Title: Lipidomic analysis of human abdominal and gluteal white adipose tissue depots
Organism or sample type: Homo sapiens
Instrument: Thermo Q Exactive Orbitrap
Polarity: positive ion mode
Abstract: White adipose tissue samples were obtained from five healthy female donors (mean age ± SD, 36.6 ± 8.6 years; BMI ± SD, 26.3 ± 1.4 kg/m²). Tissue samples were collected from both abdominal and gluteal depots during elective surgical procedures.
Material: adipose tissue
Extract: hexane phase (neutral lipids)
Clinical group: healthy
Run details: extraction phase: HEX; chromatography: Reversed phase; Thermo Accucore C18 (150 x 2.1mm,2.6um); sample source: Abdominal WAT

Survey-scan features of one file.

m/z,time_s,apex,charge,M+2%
508.5103,824,2.0e5,-,-
766.6927,824,1.1e5,-,-
780.6725,827,4.7e5,1,-
806.6885,827,3.0e5,1,-
698.5936,827,1.4e5,-,-
337.2743,827,1.2e5,-,-
531.4098,827,1.2e5,-,-
288.2540,827,1.1e5,-,-
704.5839,829,8.8e5,1,-
272.2590,829,7.2e5,-,-
730.5998,829,4.8e5,1,-
419.3167,829,4.5e5,-,-
709.5416,829,4.1e5,-,-
626.5737,829,3.7e5,-,-
481.4744,829,3.2e5,-,-
631.5292,829,3.1e5,-,-
725.5166,829,1.9e5,-,-
630.6199,829,1.6e5,-,-
464.3750,829,1.3e5,-,-
388.3432,829,1.1e5,-,-
695.6026,829,1.0e5,-,-
433.3327,829,1.0e5,-,-
425.3657,829,8.1e4,-,-
646.6155,832,6.9e5,1,-
709.6186,832,6.3e5,-,-
832.7048,832,3.1e5,1,-
735.5552,832,2.4e5,-,-
647.5251,832,1.5e5,-,-
257.1906,832,1.1e5,-,-
670.6010,832,8.7e4,-,-
726.6253,835,2.4e5,1,-
837.6593,835,2.4e5,1,-
724.6099,835,2.2e5,-,-
820.7037,835,1.3e5,-,-
408.2311,835,8.7e4,-,-
414.1839,835,8.6e4,-,-
792.6730,838,9.9e5,1,-
683.6033,838,8.9e5,1,-
797.6285,838,8.1e5,1,-
600.5719,838,6.9e5,-,-
